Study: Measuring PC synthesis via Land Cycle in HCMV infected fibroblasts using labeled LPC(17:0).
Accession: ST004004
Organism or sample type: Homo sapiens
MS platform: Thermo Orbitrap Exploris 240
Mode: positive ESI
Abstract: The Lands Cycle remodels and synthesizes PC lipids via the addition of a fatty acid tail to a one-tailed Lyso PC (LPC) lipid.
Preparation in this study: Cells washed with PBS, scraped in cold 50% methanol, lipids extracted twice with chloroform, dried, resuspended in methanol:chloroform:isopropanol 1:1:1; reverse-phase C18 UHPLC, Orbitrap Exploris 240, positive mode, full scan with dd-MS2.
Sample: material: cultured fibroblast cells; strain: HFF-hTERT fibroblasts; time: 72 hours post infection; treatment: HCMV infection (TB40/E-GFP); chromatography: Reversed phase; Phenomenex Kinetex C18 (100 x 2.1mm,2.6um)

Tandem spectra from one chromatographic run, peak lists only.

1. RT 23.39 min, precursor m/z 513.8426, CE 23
135.9677 Th / 100
252.7619 Th / 92
301.2935 Th / 84
367.1409 Th / 80
446.1358 Th / 99

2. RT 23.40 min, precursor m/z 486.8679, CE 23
60.9462 Th / 45
75.0139 Th / 47
83.0203 Th / 41
128.9316 Th / 44
202.0891 Th / 100
318.7065 Th / 48
423.3309 Th / 45

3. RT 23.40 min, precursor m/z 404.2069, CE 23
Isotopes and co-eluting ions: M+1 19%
52.9191 Th / 87
63.0838 Th / 100
69.0307 Th / 80
88.9788 Th / 94
125.9891 Th / 82
162.9527 Th / 83
222.2506 Th / 97
347.9503 Th / 98
353.9455 Th / 96
379.1161 Th / 93

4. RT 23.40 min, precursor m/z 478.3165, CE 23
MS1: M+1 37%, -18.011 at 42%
74.0731 Th / 87
83.9180 Th / 94
126.9969 Th / 91
130.1609 Th / 90
303.9067 Th / 96
419.3220 Th / 100

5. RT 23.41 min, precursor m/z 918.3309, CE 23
150.8960 Th / 62
202.0889 Th / 100
325.1134 Th / 75
626.0754 Th / 68

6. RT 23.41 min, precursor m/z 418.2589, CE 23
65.0404 Th / 48
65.9261 Th / 39
91.9578 Th / 45
102.1270 Th / 36
193.0028 Th / 43
282.9059 Th / 49
350.8920 Th / 100
403.2131 Th / 41

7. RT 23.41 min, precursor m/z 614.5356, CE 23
90.8832 Th / 51
110.1219 Th / 48
130.0864 Th / 55
134.0427 Th / 52
135.1253 Th / 54
202.0656 Th / 100
210.0051 Th / 54
272.1037 Th / 55
321.9727 Th / 56
359.0677 Th / 67
387.7671 Th / 55

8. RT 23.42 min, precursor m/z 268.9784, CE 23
53.7148 Th / 82
57.5154 Th / 92
59.4264 Th / 88
62.6351 Th / 99
84.8046 Th / 85
91.9188 Th / 80
127.6123 Th / 91
144.2233 Th / 92
161.3647 Th / 96
201.7343 Th / 80
251.6619 Th / 84
266.8919 Th / 100

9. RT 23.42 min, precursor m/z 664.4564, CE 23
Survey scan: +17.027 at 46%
81.9827 Th / 52
97.8553 Th / 49
224.1512 Th / 50
264.1106 Th / 45
264.9618 Th / 50
287.0146 Th / 44
294.8188 Th / 44
301.1370 Th / 50
431.4072 Th / 51
551.3329 Th / 62
552.3305 Th / 70
608.3945 Th / 100
619.9229 Th / 48
664.4536 Th / 62

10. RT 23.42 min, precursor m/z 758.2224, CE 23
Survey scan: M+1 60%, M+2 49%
80.9481 Th / 6
88.9782 Th / 6
90.9767 Th / 8
115.0720 Th / 5
149.0448 Th / 6
167.0555 Th / 9
202.0889 Th / 12
221.0853 Th / 13
225.0433 Th / 12
239.0953 Th / 21
266.7542 Th / 5
281.0506 Th / 32
299.0617 Th / 100
341.0183 Th / 9
355.0702 Th / 40
359.0290 Th / 37
369.1215 Th / 8
372.1809 Th / 5
415.0368 Th / 33
429.0886 Th / 61
503.1066 Th / 70
549.9362 Th / 6
683.8752 Th / 7
697.3488 Th / 6
758.2189 Th / 13

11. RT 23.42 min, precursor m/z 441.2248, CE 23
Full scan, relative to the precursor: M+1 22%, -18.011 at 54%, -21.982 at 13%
84.8168 Th / 5
85.6144 Th / 5
113.9099 Th / 5
121.4768 Th / 5
233.4737 Th / 5
312.4970 Th / 5
441.2243 Th / 100

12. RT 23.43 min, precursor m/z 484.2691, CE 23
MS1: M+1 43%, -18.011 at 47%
52.9498 Th / 81
55.0467 Th / 100
58.0590 Th / 94
64.9685 Th / 85
90.9166 Th / 86
93.9949 Th / 89
323.2182 Th / 89
369.1002 Th / 94
376.4550 Th / 81
378.0365 Th / 91
384.0609 Th / 85
